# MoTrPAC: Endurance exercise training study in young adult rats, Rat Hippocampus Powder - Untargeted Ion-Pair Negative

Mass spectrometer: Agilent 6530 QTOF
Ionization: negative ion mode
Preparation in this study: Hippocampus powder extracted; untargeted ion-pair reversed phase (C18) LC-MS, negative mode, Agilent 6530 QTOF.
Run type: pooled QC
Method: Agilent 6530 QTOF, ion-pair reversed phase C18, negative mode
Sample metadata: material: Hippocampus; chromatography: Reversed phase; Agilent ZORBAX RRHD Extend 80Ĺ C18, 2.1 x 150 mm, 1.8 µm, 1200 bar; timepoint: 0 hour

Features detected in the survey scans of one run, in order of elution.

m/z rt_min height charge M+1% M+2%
346.991 6.47 6.8e2 - - -
501.052 6.49 1.8e3 - - -
549.034 6.49 1.2e3 - - -
307.034 6.49 1.2e3 - - -
507.067 6.49 1.0e3 - - -
461.000 6.49 7.0e2 - - -
395.054 6.49 6.5e2 - - -
277.023 6.50 6.2e2 - - -
459.004 6.52 1.4e3 - - -
471.041 6.52 1.3e3 - - -
537.079 6.52 8.7e2 - - -
389.038 6.52 8.1e2 - - -
525.044 6.52 7.4e2 - - -
534.073 6.52 6.7e2 - - -
643.076 6.54 1.2e3 - - -
613.065 6.54 9.1e2 - - -
483.022 6.54 8.2e2 - - -
513.031 6.54 7.4e2 - - -
533.107 6.55 1.4e3 - - -
589.020 6.55 9.0e2 - - -
595.036 6.55 9.0e2 - - -
480.985 6.57 9.8e2 - - -
461.047 6.57 9.0e2 - - -
450.976 6.57 8.4e2 - - -
559.016 6.57 8.3e2 - - -
421.093 6.57 7.7e2 - - -
411.019 6.57 6.2e2 - - -
473.085 6.59 1.5e3 - - -
391.081 6.59 1.3e3 - - -
619.028 6.59 6.4e2 - - -
203.083 6.60 2.1e3 - - -
503.095 6.60 1.1e3 - - -
407.172 6.60 9.9e2 - - -
649.205 6.60 9.2e2 - - -
587.141 6.60 9.1e2 - - -
315.096 6.60 8.2e2 - - -
563.049 6.60 7.7e2 - - -
136.892 6.62 2.1e3 - - -
443.076 6.62 1.6e3 - - -
505.139 6.62 1.3e3 1 33 -
429.155 6.62 1.2e3 - - -
59.015 6.62 1.0e3 - - -
94.926 6.62 9.4e2 - - -
148.980 6.62 8.9e2 - - -
146.984 6.64 2.1e3 - - -
92.928 6.64 1.7e3 - - -
525.079 6.64 1.5e3 - - -
234.976 6.64 9.0e2 - - -
535.015 6.64 8.2e2 - - -
361.072 6.64 7.5e2 - - -
1062.021 6.65 2.4e3 - - -
505.000 6.65 1.4e3 - - -
100.934 6.65 8.7e2 - - -
215.054 6.65 8.6e2 - - -
160.998 6.67 1.5e3 - - -
569.100 6.67 7.3e2 - - -
649.062 6.69 8.1e2 - - -
1092.012 6.69 6.4e2 - - -
300.041 6.70 8.4e2 - - -
596.995 6.70 7.6e2 - - -
520.999 6.70 7.1e2 - - -
648.973 6.70 6.8e2 - - -
514.984 6.72 1.6e3 - - -
171.006 6.74 1.6e3 - - -
117.929 6.74 1.1e3 - - -
580.986 6.74 9.2e2 - - -
582.964 6.74 7.2e2 - - -
556.972 6.74 6.5e2 - - -
559.004 6.75 7.7e2 - - -
425.031 6.77 1.1e3 - - -
609.047 6.77 6.6e2 - - -
477.014 6.77 6.3e2 - - -
445.047 6.78 2.3e3 - - -
543.086 6.78 1.7e3 - - -
1024.041 6.78 1.5e3 - - -
675.083 6.78 1.2e3 - - -
637.079 6.78 1.1e3 - - -
427.011 6.78 8.7e2 - - -
605.097 6.78 6.2e2 - - -
611.046 6.78 6.1e2 - - -
683.141 6.80 2.1e3 - - -
639.117 6.80 2.1e3 - - -
469.059 6.80 2.1e3 - - -
349.081 6.80 1.7e3 - - -
621.107 6.80 1.4e3 - - -
446.995 6.80 1.3e3 - - -
599.100 6.80 1.3e3 - - -
393.075 6.80 1.2e3 - - -
549.096 6.80 9.9e2 - - -
426.078 6.80 9.4e2 - - -
411.019 6.80 9.3e2 - - -
461.095 6.80 9.0e2 - - -
533.068 6.80 8.9e2 - - -
591.038 6.80 7.9e2 - - -
527.047 6.80 7.5e2 - - -
261.029 6.80 7.2e2 - - -
552.100 6.80 6.1e2 - - -
515.068 6.82 2.2e3 1 51 56
575.088 6.82 1.8e3 - - -
511.051 6.82 1.6e3 - - -
471.040 6.82 1.6e3 - - -
387.059 6.82 1.4e3 - - -
593.051 6.82 1.4e3 - - -
745.143 6.82 1.3e3 - - -
597.069 6.82 1.1e3 - - -
519.104 6.82 1.1e3 - - -
507.039 6.82 1.1e3 - - -
577.014 6.82 7.1e2 - - -
583.035 6.82 7.1e2 - - -
580.116 6.83 1.5e3 - - -
78.919 6.83 1.4e3 - - -
555.073 6.83 1.2e3 - - -
867.079 6.83 9.9e2 - - -
700.127 6.83 7.7e2 - - -
530.074 6.85 2.3e3 - - -
1001.920 6.85 2.1e3 - - -
574.099 6.85 2.0e3 - - -
80.917 6.85 1.6e3 - - -
478.091 6.85 1.2e3 - - -
552.055 6.85 1.0e3 - - -
771.062 6.85 8.8e2 - - -
759.035 6.85 8.4e2 - - -
713.048 6.85 7.2e2 - - -
579.028 6.85 6.8e2 - - -
980.169 6.87 2.4e3 - - -
448.071 6.87 2.3e3 - - -
629.113 6.87 1.7e3 - - -
999.923 6.87 1.7e3 - - -
476.071 6.87 1.5e3 - - -
829.136 6.87 1.4e3 - - -
1008.170 6.87 1.4e3 1 60 -
514.046 6.87 1.2e3 - - -
777.085 6.87 1.1e3 - - -
851.119 6.87 1.1e3 - - -
350.041 6.87 9.4e2 - - -
691.061 6.87 9.1e2 - - -
1030.151 6.87 8.9e2 - - -
1100.127 6.87 7.7e2 - - -
671.075 6.87 7.5e2 - - -
1042.109 6.87 7.3e2 - - -
958.186 6.88 2.2e3 - - -
1024.134 6.88 1.9e3 1 42 -
500.072 6.88 1.7e3 - - -
163.897 6.88 1.4e3 - - -
755.099 6.88 1.4e3 - - -
793.047 6.88 1.3e3 - - -
426.030 6.88 1.1e3 - - -
182.826 6.88 1.1e3 - - -
669.076 6.88 1.1e3 - - -
1084.161 6.88 1.0e3 - - -
1144.086 6.88 9.3e2 - - -
799.056 6.88 9.0e2 - - -
410.061 6.88 7.7e2 - - -
758.062 6.88 7.6e2 - - -
189.040 6.90 1.7e3 - - -
508.031 6.90 1.6e3 - - -
165.894 6.90 1.6e3 - - -
996.123 6.90 1.0e3 - - -
117.929 6.90 9.7e2 - - -
590.032 6.90 8.9e2 - - -
166.019 6.92 1.3e3 - - -
634.058 6.92 7.8e2 - - -
550.024 6.92 6.8e2 - - -
328.059 6.93 1.6e3 - - -
432.045 6.93 1.6e3 - - -
543.009 6.93 1.1e3 - - -
526.172 6.95 1.5e3 - - -
486.047 6.97 1.5e3 - - -
582.970 6.97 8.2e2 - - -
500.964 6.97 7.2e2 - - -
467.023 6.98 1.4e3 - - -
957.966 6.98 8.8e2 - - -
718.925 6.98 7.9e2 - - -
584.998 6.98 6.9e2 - - -
549.024 7.00 1.6e3 - - -
115.921 7.00 1.2e3 - - -
658.943 7.00 8.5e2 - - -
591.017 7.00 7.4e2 - - -
464.991 7.02 6.9e2 - - -
593.020 7.05 8.8e2 - - -
416.980 7.05 7.4e2 - - -
762.950 7.05 6.9e2 - - -
686.974 7.05 6.5e2 - - -
490.987 7.05 6.0e2 - - -
534.911 7.07 9.2e2 - - -
716.931 7.07 7.7e2 - - -
648.969 7.07 7.2e2 - - -
480.984 7.08 1.9e3 - - -
516.955 7.08 1.3e3 - - -
217.003 7.08 1.1e3 - - -
700.931 7.08 1.0e3 - - -
662.987 7.08 9.2e2 - - -
482.982 7.08 8.8e2 - - -
299.006 7.08 8.7e2 - - -
628.991 7.10 1.7e3 - - -
141.016 7.10 1.3e3 - - -
511.019 7.10 1.1e3 - - -
746.967 7.10 9.9e2 - - -
387.026 7.10 9.8e2 - - -
606.973 7.10 8.1e2 - - -
